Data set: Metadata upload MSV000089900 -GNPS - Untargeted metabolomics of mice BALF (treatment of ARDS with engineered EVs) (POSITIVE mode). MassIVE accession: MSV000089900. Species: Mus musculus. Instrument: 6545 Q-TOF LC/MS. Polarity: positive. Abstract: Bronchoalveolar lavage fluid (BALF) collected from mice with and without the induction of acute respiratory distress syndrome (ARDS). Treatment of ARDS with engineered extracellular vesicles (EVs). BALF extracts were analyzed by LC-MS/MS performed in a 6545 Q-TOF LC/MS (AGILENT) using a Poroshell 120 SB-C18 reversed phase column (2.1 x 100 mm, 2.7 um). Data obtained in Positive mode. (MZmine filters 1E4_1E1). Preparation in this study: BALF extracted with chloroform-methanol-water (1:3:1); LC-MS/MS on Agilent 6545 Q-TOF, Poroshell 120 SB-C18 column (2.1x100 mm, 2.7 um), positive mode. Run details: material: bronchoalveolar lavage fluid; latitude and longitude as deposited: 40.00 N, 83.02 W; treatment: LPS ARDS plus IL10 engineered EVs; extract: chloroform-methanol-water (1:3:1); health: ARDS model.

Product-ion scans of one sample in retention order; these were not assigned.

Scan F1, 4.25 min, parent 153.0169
strong [>10%]: [138.965,136.930,134.967,124.955,122.984,120.953,116.976,105.009,104.959,102.939,88.952,84.960,79.052,56.965]

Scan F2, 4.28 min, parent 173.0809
strong [>10%]: [173.080,154.975,154.942,141.000,136.930,134.941,85.027]
weak [<10%]: [155.082,154.996,140.949,124.923,84.959]

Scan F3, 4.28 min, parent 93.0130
strong [>10%]: [93.013,75.002]
weak [<10%]: [84.957,74.929,68.981,62.992,60.952]

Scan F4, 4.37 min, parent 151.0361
strong [>10%]: [151.036,133.029,132.931,132.891,118.985,103.011,86.954,82.946,71.932]
weak [<10%]: [132.956,120.986,119.009,118.959,116.985]

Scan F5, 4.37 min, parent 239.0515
strong [>10%]: [210.980,181.874,179.019,174.956,143.042,118.987,80.946]
weak [<10%]: [220.911,194.079,188.917,182.970,181.901,155.905,136.942]

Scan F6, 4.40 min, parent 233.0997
strong [>10%]: [233.101,215.091,214.945,201.073,186.916,183.064,169.051,157.047,136.931,118.921,84.958]
weak [<10%]: [188.917,182.967,173.079]

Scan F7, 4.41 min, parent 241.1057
strong [>10%]: [241.106,208.942,204.904,194.931,181.013,162.089,153.092,145.039,143.040,141.004,124.938,120.014,84.960,61.038]

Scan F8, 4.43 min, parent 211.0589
strong [>10%]: [211.059,192.951,174.878,165.886,164.984,164.927,158.993,151.000,130.891,128.942,126.901,107.052,80.948,70.979]

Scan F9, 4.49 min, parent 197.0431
strong [>10%]: [197.044,167.022,163.096]
weak [<10%]: [194.862,164.901,150.968,136.927,55.016]

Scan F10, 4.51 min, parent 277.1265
strong [>10%]: [277.127,245.101,231.052,220.884,217.089,213.074,198.952,194.862,185.009,145.018,143.003,124.990,84.959]
weak [<10%]: [226.898]

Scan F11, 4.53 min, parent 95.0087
strong [>10%]: [95.009,92.992,75.004]
weak [<10%]: [78.984,75.092,75.030,73.036,64.996]

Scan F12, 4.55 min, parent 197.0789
strong [>10%]: [160.898,151.943,146.961,136.931,134.945,132.902,122.875,118.943,104.960,100.990,98.984,86.993,84.959,56.963]

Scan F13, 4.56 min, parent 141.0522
strong [>10%]: [122.945,118.922,109.027,107.009,95.006,90.978,89.020,82.944,79.014,78.963,76.927,68.982,56.965]
weak [<10%]: [108.973]

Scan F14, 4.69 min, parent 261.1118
strong [>10%]: [261.113,243.099,224.912,171.080]
weak [<10%]: [242.915,229.068,228.899,222.915,217.106,211.003,210.965,196.974,175.892,120.998]

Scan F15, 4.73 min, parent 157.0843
strong [>10%]: [157.081,147.909,112.967,101.006,95.027,92.901,91.053,74.931,68.981,56.965]
weak [<10%]: [147.956,147.931,91.091,54.922]

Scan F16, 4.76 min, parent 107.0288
strong [>10%]: [107.029,88.953,77.017,74.931]
weak [<10%]: [89.021,77.039,75.003,70.978]

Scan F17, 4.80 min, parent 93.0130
strong [>10%]: [75.002,74.933,62.990,60.985,60.951]
weak [<10%]: [93.012,90.994,77.039]

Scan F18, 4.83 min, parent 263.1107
strong [>10%]: [263.110,244.895,231.085]
weak [<10%]: [245.950,244.977,244.920,235.050,232.212,228.889,219.114,213.071,203.073,194.855,189.043]

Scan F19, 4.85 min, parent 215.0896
strong [>10%]: [215.090,140.917,136.931,84.959]
weak [<10%]: [196.981,196.896,178.949,178.916,140.958,108.964,107.017,96.927,55.933,55.054]

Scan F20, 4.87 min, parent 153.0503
strong [>10%]: [153.054,143.921,136.930,135.023,134.997,134.961,122.968,121.006,120.977,120.955,116.985,104.958,98.984,88.952]

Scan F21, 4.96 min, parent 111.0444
strong [>10%]: [93.010,92.999,92.968,78.984,77.040,75.001,74.930,62.990,56.966]
weak [<10%]: [82.964,66.986,62.956,60.949,58.059]

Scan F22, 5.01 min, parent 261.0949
strong [>10%]: [261.096,243.137,243.083,224.908,224.879,206.900,205.874,187.060,184.895,173.014,147.003,101.007,84.961,61.041]

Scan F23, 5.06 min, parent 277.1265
strong [>10%]: [277.126,259.115,245.098,231.051,226.960,226.908,213.073,201.074,185.868,145.018,142.041,124.992,101.995,100.992]

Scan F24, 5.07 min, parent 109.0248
strong [>10%]: [109.025,107.009,90.980,79.013,76.928]
weak [<10%]: [90.958,80.947,64.977]

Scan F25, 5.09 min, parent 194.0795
strong [>10%]: [194.081,176.141,135.041,84.961]
weak [<10%]: [176.029,161.971,84.998,57.935]

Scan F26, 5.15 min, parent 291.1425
strong [>10%]: [291.141,259.115,157.084]
weak [<10%]: [260.119,244.929,227.089,198.990,179.886,145.018,112.990]

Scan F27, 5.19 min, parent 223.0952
strong [>10%]: [223.096,205.911,204.920,191.084,190.969,161.036,152.979,134.945,125.022,120.974,113.024,86.095]
weak [<10%]: [204.962,146.938]

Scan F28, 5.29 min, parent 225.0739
strong [>10%]: [225.074,192.938,188.950,180.878,179.925,174.953,174.934,157.018,145.028,139.004,88.955,84.959,81.035,58.065]

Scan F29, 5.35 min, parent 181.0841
strong [>10%]: [181.085,162.908,150.963,149.070,136.086,134.943,123.042,121.008,116.978,116.933,93.013,84.959]
weak [<10%]: [150.000,121.044]

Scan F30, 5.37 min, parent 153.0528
strong [>10%]: [153.051,130.922,122.972,120.953,120.934,104.959,102.884,90.992,89.997,84.960]
weak [<10%]: [84.991]

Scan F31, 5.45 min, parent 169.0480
strong [>10%]: [136.932,133.025,119.010,118.921,110.993,95.008,88.996]
weak [<10%]: [151.022,140.952,123.079,122.959,103.015,72.044,60.935]

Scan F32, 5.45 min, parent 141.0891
strong [>10%]: [129.997,122.990,122.945,120.952,109.024,108.973,100.951,94.959,90.978,84.958,79.012,76.928,69.034,58.952]

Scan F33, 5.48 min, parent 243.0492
strong [>10%]: [210.942,206.941,199.057,197.037,192.968,178.888,147.061,143.019,139.009,134.891,125.050,116.927,106.969,104.900]

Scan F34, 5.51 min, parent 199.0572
strong [>10%]: [185.004,181.911,166.959,149.026,148.949,142.153,138.988,138.963,134.972,134.943,134.909,120.954,106.067,84.960]

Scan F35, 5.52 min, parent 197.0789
strong [>10%]: [197.079,179.030,166.976,164.969,150.944,132.954]
weak [<10%]: [179.216,165.000,164.941,164.919,146.931,132.989,117.033,98.983]

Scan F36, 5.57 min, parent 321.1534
strong [>10%]: [321.152,275.081]
weak [<10%]: [311.833,302.925,302.892,296.854,289.801,289.037,288.918,288.891,271.053,261.128,187.094,148.058]

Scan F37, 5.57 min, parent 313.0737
strong [>10%]: [277.098,233.071,189.045]
weak [<10%]: [259.084,145.018]

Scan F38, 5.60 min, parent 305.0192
strong [>10%]: [287.130,273.096,261.134,215.024,198.991,197.013,169.019,150.970,122.975]
weak [<10%]: [212.969,209.068,168.981,155.000,153.021]

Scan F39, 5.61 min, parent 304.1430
strong [>10%]: [304.143]
weak [<10%]: [295.808,287.903,286.951,285.927,285.883,272.831,272.330,259.012,242.928,215.030]

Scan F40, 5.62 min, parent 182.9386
strong [>10%]: [182.940,167.007,166.972,166.898,157.935,154.892,151.035,147.914,147.015,136.958,136.932,118.962,104.957,97.105]

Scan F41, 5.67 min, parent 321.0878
strong [>10%]: [303.143,289.126,275.079,257.099,189.044,145.017]
weak [<10%]: [284.878,270.902,259.118,241.861,220.879,213.058,178.951,100.989]

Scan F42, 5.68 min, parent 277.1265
strong [>10%]: [277.128,259.117,217.906,198.934]
weak [<10%]: [241.046,230.988,226.916,212.900,201.072,185.037,181.868,152.999,150.970,145.020]

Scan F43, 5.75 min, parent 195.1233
strong [>10%]: [176.993,176.901,162.950,158.915,144.937,133.088,132.970,130.962,122.968,119.013,118.966,116.986,107.070,84.958]

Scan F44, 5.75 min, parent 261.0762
strong [>10%]: [241.920,229.104,226.885,224.913,217.883,209.910,206.894,126.027,111.043,110.974]
weak [<10%]: [249.849,243.083,216.148,196.993]

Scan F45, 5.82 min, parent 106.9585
strong [>10%]: [106.962,97.956,77.017,76.024,75.001,74.931]
weak [<10%]: [89.043,89.018,59.007]

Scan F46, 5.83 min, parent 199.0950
strong [>10%]: [199.093,166.959,120.953,84.961]
weak [<10%]: [168.967,153.893,152.900,150.966,141.148,126.988,116.931,100.950,100.933,83.033]

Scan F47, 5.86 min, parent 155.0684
strong [>10%]: [136.930,134.943,124.964,123.003,122.950,120.930,118.922,106.956,95.008,90.904,62.982,55.054]
weak [<10%]: [90.979,75.002]

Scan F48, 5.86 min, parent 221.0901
strong [>10%]: [221.090,202.961,195.082,176.891,174.879,170.946,160.959,157.052,140.952,120.952,111.043,88.950,84.960,73.029]

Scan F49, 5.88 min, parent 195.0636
strong [>10%]: [176.956,163.016,158.901,147.019,128.922,100.934,84.960]
weak [<10%]: [177.143,158.979,150.866,134.924,104.021,100.998,74.930]

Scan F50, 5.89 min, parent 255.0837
strong [>10%]: [255.084,237.071,226.973,209.080,204.891,190.877,181.086,175.920,138.969,125.021,89.058,84.958,76.925,61.028]

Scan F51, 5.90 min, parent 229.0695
strong [>10%]: [229.070,144.992,84.959]
weak [<10%]: [220.884,210.998,182.980,165.053,164.875,154.905,152.986,146.897,116.068,101.009,74.931]

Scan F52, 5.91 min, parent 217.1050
strong [>10%]: [217.106,198.977,198.929,184.884,175.902,166.995,152.982,152.902,84.995,84.957,80.946]
weak [<10%]: [180.975,142.920,108.998]

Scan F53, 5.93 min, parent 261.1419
strong [>10%]: [243.082,229.103,181.925,132.104,130.049,86.097,84.044]
weak [<10%]: [244.119,196.986,196.939,192.991,170.117,88.951,84.958]

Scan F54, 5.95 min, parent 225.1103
strong [>10%]: [225.108,193.030,192.941,188.969,180.917,178.944,164.897,160.941,151.041,151.018,126.002,86.957,84.959,59.049]

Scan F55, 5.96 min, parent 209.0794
strong [>10%]: [209.080,190.966,190.939,180.883,176.960,172.983,172.956,164.945,163.010,141.919,134.881,128.939,75.027]
weak [<10%]: [191.122]

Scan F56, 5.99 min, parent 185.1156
strong [>10%]: [185.116,166.995,154.997,152.980,142.087,136.985,124.008,122.968,120.971,120.953,106.972,102.941,97.066,74.930]

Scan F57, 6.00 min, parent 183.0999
strong [>10%]: [183.098,154.958,138.911,136.931,133.023,132.982,118.976,118.920,106.980,56.966]
weak [<10%]: [134.945,124.957,116.999,108.963]

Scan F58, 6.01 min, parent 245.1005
strong [>10%]: [245.100,226.907,180.884,167.070,154.905]
weak [<10%]: [226.964,226.928,213.077,202.154,198.929,194.864,153.018,138.090,84.962]

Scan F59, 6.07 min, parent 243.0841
strong [>10%]: [243.085,224.914,206.927,206.894,192.939,178.884,178.850,172.938,168.964,166.939,147.007,140.887,128.942,69.032]

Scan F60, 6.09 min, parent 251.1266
strong [>10%]: [234.117,232.900,204.906,200.964,193.043,190.887,189.895,178.982,175.039,172.994,171.015,151.040,144.909,137.057]

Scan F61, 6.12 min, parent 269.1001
strong [>10%]: [269.099,251.125,236.944,218.931,214.942,204.885,172.978,169.135,155.005,152.061,146.934,92.975]
weak [<10%]: [222.915,125.022]

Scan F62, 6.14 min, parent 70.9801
strong [>10%]: [70.982,68.980,53.038]

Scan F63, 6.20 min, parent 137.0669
strong [>10%]: [119.009,118.922,88.997,60.938]
weak [<10%]: [109.993,108.992,106.947,100.969,88.933,86.954,78.985,75.001,74.928,68.982]

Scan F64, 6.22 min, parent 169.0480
strong [>10%]: [136.932,119.009,118.921]
weak [<10%]: [138.979,138.041,133.024,124.906,122.974,120.979,119.924,109.065,90.902,88.999,84.957]

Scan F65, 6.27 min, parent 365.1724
strong [>10%]: [333.154,332.997,319.105,303.142,301.129,233.071,189.042]
weak [<10%]: [347.150,310.822,293.861,289.123,199.061,185.014,145.017]

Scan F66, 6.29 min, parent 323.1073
strong [>10%]: [305.104,304.891,284.941,277.095,259.100,245.950,229.073,189.044,186.988,145.016,124.988,109.948,100.992]
weak [<10%]: [263.016]

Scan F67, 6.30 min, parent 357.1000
strong [>10%]: [321.123,277.095,233.071]
weak [<10%]: [259.087,189.043]

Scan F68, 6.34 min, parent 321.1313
strong [>10%]: [303.141,303.108,289.126,284.877,277.099,233.070,225.046,215.096,189.044,145.017,140.979,100.992]
weak [<10%]: [282.870,115.012]

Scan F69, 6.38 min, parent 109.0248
strong [>10%]: [109.025,92.985,90.980,79.013,76.928]
weak [<10%]: [107.010,84.959,76.963]

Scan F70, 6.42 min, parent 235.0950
strong [>10%]: [235.092,216.939,203.059,202.801,198.974,189.860,189.090,178.960,174.878,172.934,170.936,128.984,84.958,58.959]

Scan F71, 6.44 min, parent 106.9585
strong [>10%]: [106.958,97.959,84.960,77.018,75.001,74.931]
weak [<10%]: [90.944,89.016,88.952,59.004,53.992]

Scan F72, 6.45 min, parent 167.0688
strong [>10%]: [149.024,138.966,136.984,135.019,132.030,130.907,120.953,116.964,106.977,102.933,96.995,88.954,84.959,76.927]

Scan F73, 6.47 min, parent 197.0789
strong [>10%]: [197.078,167.029,164.970,151.073,150.995,147.909,147.003,146.961,142.931,139.021,117.029,99.039,98.983,70.979]

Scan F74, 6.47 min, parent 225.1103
strong [>10%]: [225.110,206.954,206.905,206.886,202.874,192.942,192.903,178.953,164.900,125.005,120.951,116.930,84.960,71.067]

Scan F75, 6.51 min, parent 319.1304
strong [>10%]: [287.110,233.068,189.045]
weak [<10%]: [301.147,289.101,282.888,245.812,241.046,213.027,158.039,145.018,100.989,70.064]

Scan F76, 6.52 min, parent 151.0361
strong [>10%]: [133.023,132.898,119.010,103.015,101.008,90.982,88.999,88.960,86.960,84.958,83.006,73.002,62.991,60.985]

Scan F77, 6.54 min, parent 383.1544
strong [>10%]: [365.143,275.112,247.116,245.101,230.114,217.105,200.101,171.063,155.066,142.061,112.049,98.033,83.012,53.001]

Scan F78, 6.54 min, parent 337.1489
strong [>10%]: [319.137,305.145,289.128]
weak [<10%]: [337.146,287.111,261.131,235.876,233.071,172.071,156.071,141.052,111.040,111.007,53.000]

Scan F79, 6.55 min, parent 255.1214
strong [>10%]: [216.936,216.862,204.999,204.977,194.994,190.909,181.081,158.977,157.900,123.041,121.026,100.989,80.949,69.071]

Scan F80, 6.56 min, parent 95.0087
strong [>10%]: [95.008,76.997]
weak [<10%]: [92.993,75.002]

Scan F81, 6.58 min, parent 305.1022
strong [>10%]: [287.115,277.097,273.129,248.913,240.927,233.070,220.880,169.085,155.001,140.046,128.078,117.032,107.084,80.053]

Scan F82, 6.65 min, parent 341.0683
strong [>10%]: [341.070,248.740]
weak [<10%]: [331.909,323.357,322.909,322.854,309.010,308.873,307.058,287.184,282.106,276.943,224.066,157.084]

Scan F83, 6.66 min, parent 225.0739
strong [>10%]: [225.073,192.940,179.071,164.945,161.016,160.937,150.917,145.026,112.077,85.027,84.959,67.052,62.982,61.009]

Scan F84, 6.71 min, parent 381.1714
strong [>10%]: [381.170,363.170,363.103,362.983,349.157,333.155,304.340,289.126,277.898,245.100,233.069,201.073,199.097,83.008]

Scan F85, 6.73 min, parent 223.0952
strong [>10%]: [223.094,204.984,204.901,173.019,160.076,140.924,128.962,123.077,121.991,116.967,101.982,84.958,73.028,69.036]

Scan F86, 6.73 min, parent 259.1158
strong [>10%]: [259.116,240.882,199.020,194.943,84.960]
weak [<10%]: [216.882,204.944,187.893,153.023,136.930,110.974,104.064,84.936,82.948]

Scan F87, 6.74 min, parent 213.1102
strong [>10%]: [213.109,190.856,180.915,168.940,162.936,151.925,151.002,150.944,133.006,125.095,116.933,107.084,89.001,84.959]

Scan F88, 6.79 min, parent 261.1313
strong [>10%]: [261.132,211.006]
weak [<10%]: [242.927,229.102,228.969,214.949,210.908,168.929,166.871,164.125,154.026,136.933,127.026,84.959]

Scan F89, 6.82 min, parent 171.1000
strong [>10%]: [171.100,153.032,152.980,139.019]
weak [<10%]: [154.923,152.954,138.981,138.936,138.879,134.938,122.973,106.956,84.959]

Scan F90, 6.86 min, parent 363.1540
strong [>10%]: [331.137,309.175,290.931,287.110,277.097,266.907,246.863,233.071,231.053,199.062,189.045,145.018,139.037,60.044]

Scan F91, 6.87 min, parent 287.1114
strong [>10%]: [287.110,268.920,177.068,77.040]
weak [<10%]: [268.882,250.962,241.094,236.927,227.877,218.960,189.038,175.003,170.936,84.958]
